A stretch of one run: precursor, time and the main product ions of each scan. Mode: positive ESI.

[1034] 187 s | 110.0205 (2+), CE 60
ProductMz	int
131.9743	29
115.9645	2
114.9661	2
113.9640	73
98.5126	7
96.0098	25
90.9483	11
87.5063	7
87.0047	100
77.9993	4
72.9379	18
55.9353	3

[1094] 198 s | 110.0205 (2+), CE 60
ProductMz	int
131.9744	33
113.9640	86
98.5125	6
96.0098	23
90.9482	13
87.5062	3
87.0047	100
77.9994	5
72.9379	27
55.9352	5

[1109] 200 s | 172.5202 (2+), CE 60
ProductMz	int
163.0579	4
162.0546	46
161.0473	16
161.0126	4
156.1386	4
149.9407	17
148.9770	98
148.0393	12
147.0153	10
133.0522	5
131.9751	19
131.9302	4
131.0857	10
130.9666	44
129.0702	4
128.9508	10
125.9610	60
117.0699	5
116.0496	11
113.9640	30
107.9507	64
105.0704	5
92.3034	4
91.0550	9
90.9481	26
90.9038	38
89.9404	55
86.0971	10
84.0815	15
72.9379	79
71.9301	100
70.0659	11
67.0550	5
56.0505	4
55.9353	32
55.0552	7

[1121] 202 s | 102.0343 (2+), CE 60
ProductMz	int
88.0238	19
79.0186	19
76.5159	25
74.0971	4
74.0608	4
67.5107	32
61.0405	12
60.0452	5
58.5055	4
58.0660	25
57.0707	4
56.9656	100
56.0503	4

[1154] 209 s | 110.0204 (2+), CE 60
ProductMz	int
131.9742	32
114.9653	3
113.9639	79
98.5126	5
97.0102	2
96.0098	25
90.9482	9
87.5064	5
87.0046	100
77.9993	3
75.4967	3
72.9378	21
55.9352	3

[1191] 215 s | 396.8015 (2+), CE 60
ProductMz	int
453.3456	2
435.3334	2
379.2939	3
322.2489	3
228.1590	3
227.1759	2
226.1917	2
209.1647	7
115.0949	5
114.0916	100
113.1075	6
105.0703	4
97.0653	3
96.0813	24
95.0496	3
93.0703	4
91.0546	5
84.0814	2
81.0706	6
79.0549	21
72.0815	11
70.0660	3
69.0706	23
67.0550	8

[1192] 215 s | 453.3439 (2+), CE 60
ProductMz	int
565.4429	2
435.3325	3
322.2479	3
228.1595	5
227.1752	3
226.1909	3
209.1647	12
115.0949	4
114.0916	100
113.1077	10
97.0650	3
96.0812	22
84.0814	3
79.0548	8
69.0706	14

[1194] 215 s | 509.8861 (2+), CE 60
ProductMz	int
791.6106	2
679.5156	3
678.5257	4
662.4858	2
661.4995	3
566.4352	3
565.4458	4
549.4106	2
548.4178	4
500.8781	3
453.3501	3
452.3613	3
435.3325	4
341.2437	5
339.2758	4
322.2486	5
228.1593	9
227.1758	4
226.1919	4
209.1649	12
115.0950	5
114.0916	100
113.1075	9
97.0653	2
96.0813	30
95.0497	2
92.3048	2
91.0548	2
79.0549	13

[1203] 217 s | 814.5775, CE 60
ProductMz	int
814.5786	100
457.5332	22
363.1145	20
115.0104	16
63.9464	15

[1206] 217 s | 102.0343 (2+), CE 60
ProductMz	int
88.0238	20
79.0185	21
76.5159	26
74.0607	8
67.5107	28
61.0405	24
60.0452	9
58.5054	5
58.0660	25
56.9657	100
56.0503	4

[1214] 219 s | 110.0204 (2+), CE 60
ProductMz	int
131.9743	33
113.9640	74
98.5124	8
97.0101	2
96.0098	23
90.9483	10
88.0049	2
87.5065	5
87.0046	100
77.9993	3
72.9378	19
55.9353	3

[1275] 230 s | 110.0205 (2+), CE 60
ProductMz	int
154.9906	2
131.9743	28
115.9643	3
114.9657	2
113.9640	69
98.5125	6
97.0101	3
96.0098	22
90.9483	9
88.0048	3
87.5062	4
87.0046	100
77.9995	4
72.9379	19

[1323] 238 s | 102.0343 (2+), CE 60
ProductMz	int
92.3045	2
90.5263	2
88.0238	19
85.5210	2
79.0185	18
76.5159	24
74.0971	5
74.0607	4
67.5107	23
61.0487	2
61.0405	10
60.0453	7
58.5055	5
58.0660	36
56.9657	100
56.0504	3

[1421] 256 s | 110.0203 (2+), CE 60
ProductMz	int
131.9743	30
115.9644	3
114.9656	2
113.9640	70
98.5125	9
97.0101	4
96.0098	21
90.9482	10
88.0048	4
87.5063	5
87.0046	100
77.9994	3
72.9378	19

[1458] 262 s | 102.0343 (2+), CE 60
ProductMz	int
97.0290	3
88.0238	16
79.0185	21
76.5159	21
74.0971	6
74.0608	3
67.5106	26
61.0487	3
61.0405	11
60.0452	9
58.5055	5
58.0660	36
56.9657	100
56.0503	2

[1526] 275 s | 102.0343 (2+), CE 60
ProductMz	int
92.3055	3
88.0237	23
85.5210	3
79.0186	18
76.5159	29
74.0972	8
74.0608	6
67.5107	26
61.0486	4
61.0404	18
60.0453	12
58.5054	6
58.0660	47
56.9657	100
56.0504	3

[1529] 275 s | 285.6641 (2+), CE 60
ProductMz	int
242.1350	12
233.1302	17
224.6266	10
224.1245	24
215.6201	5
215.1189	15
206.1139	13
171.1171	5
159.1169	9
157.1010	9
147.1168	5
145.1013	9
143.0855	10
142.0782	4
133.1015	4
131.0853	11
129.0698	5
121.1016	5
119.0857	13
117.0703	6
109.1016	4
107.0860	11
107.0494	5
105.0700	24
95.0860	23
93.0704	23
92.3026	4
91.0547	29
81.0706	34
79.0549	23
72.9378	4
69.0706	10
67.0550	27
57.0707	4
56.9656	100
55.0551	19

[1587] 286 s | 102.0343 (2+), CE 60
ProductMz	int
99.5315	2
88.0238	19
85.5211	3
79.0186	21
76.5159	24
74.0972	5
74.0608	4
70.0133	2
67.5107	28
61.0486	2
61.0405	12
60.0453	9
58.5055	5
58.0660	38
56.9657	100

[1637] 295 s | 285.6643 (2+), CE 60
ProductMz	int
242.1350	10
233.1302	17
224.6259	10
224.1237	33
215.1190	15
206.1130	5
159.1167	4
145.1015	6
143.0851	4
139.9873	4
133.9745	5
131.0856	11
129.0702	4
119.0854	10
117.0703	6
116.9723	15
115.9644	14
113.9640	10
109.1012	5
107.0859	10
105.0703	26
95.0859	24
93.0704	20
91.0548	16
85.0655	4
81.0705	27
79.0550	19
74.9382	4
72.9379	11
69.0710	8
67.0550	29
60.0214	15
57.9356	5
57.0707	5
56.9656	100
55.0551	16

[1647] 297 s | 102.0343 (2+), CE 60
ProductMz	int
92.3063	2
88.0238	16
79.0186	21
76.5159	23
74.0972	6
74.0609	4
72.0816	2
67.5107	28
61.0486	2
61.0404	12
60.0452	9
58.5054	5
58.0660	45
56.9657	100
56.0503	3

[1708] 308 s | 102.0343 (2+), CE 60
ProductMz	int
99.5318	3
88.0238	17
79.0185	18
76.5159	20
74.0972	6
74.0608	4
67.5107	24
61.0486	3
61.0405	12
60.0452	8
58.5054	5
58.0660	47
56.9657	100
56.0503	2

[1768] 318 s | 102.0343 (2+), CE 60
ProductMz	int
92.3046	6
88.0237	21
79.0185	22
76.5158	21
74.0972	7
74.0607	4
70.0132	4
67.5107	33
61.0486	3
61.0404	13
60.0452	10
58.5054	8
58.0660	48
56.9656	100

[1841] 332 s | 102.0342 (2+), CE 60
ProductMz	int
92.3067	3
88.0238	21
79.0186	18
76.5159	22
74.0973	7
74.0608	4
67.5106	29
61.0486	4
61.0404	11
60.0453	11
58.5054	6
58.0660	43
56.9657	100
56.0504	3

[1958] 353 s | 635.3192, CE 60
ProductMz	int
572.3078	18
367.1536	31
349.1434	28
343.1416	67
331.1413	71
254.0723	17
242.0699	76
224.0598	100
170.0486	16
124.0142	15
85.0291	23
83.0714	16
56.9656	77

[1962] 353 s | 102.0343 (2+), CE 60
ProductMz	int
88.0238	20
85.5210	2
84.0815	3
79.0186	18
76.5158	24
74.0972	11
74.0607	5
67.5107	29
61.0486	4
61.0405	15
60.0452	13
58.5054	7
58.0660	84
56.9657	100
56.0504	4

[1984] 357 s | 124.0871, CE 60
ProductMz	int
102.9052	69
92.3061	100
55.7622	55

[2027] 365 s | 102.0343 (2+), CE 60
ProductMz	int
90.5264	3
88.0237	23
84.0813	3
79.0185	18
76.5158	26
74.0972	9
74.0608	5
67.5106	29
61.0486	5
61.0404	17
60.0452	15
58.5054	4
58.0660	71
56.9656	100
56.0502	3

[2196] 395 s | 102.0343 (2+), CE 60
ProductMz	int
92.3052	3
88.0237	19
79.0185	19
76.5159	22
74.0970	11
74.0607	7
72.0814	4
67.5107	29
61.0486	5
61.0404	15
60.0452	14
58.5054	6
58.0660	80
56.9656	100
56.0503	4

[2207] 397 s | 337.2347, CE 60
ProductMz	int
337.2331	100
142.0785	6
112.0512	5
105.0702	9
81.0708	6
67.0547	8
59.0496	5
55.0551	10
55.0189	4

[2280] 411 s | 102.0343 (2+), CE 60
ProductMz	int
88.0238	21
84.0814	2
79.0185	19
76.5159	23
74.0972	16
74.0609	8
72.0816	4
67.5107	27
61.0486	6
61.0404	17
60.0452	20
58.5054	8
58.0660	88
56.9657	100
56.0503	4

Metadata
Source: Rattus norvegicus
Mass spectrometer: Thermo Q Exactive Orbitrap
Time: 2 weeks
Treatment: Rhododendron molle extract
Dose: 0.315 g/kg body weight
Health: CCl4-induced liver fibrosis
Material: feces
Sample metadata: concentration: 0.315g/kg (body weight)
Project: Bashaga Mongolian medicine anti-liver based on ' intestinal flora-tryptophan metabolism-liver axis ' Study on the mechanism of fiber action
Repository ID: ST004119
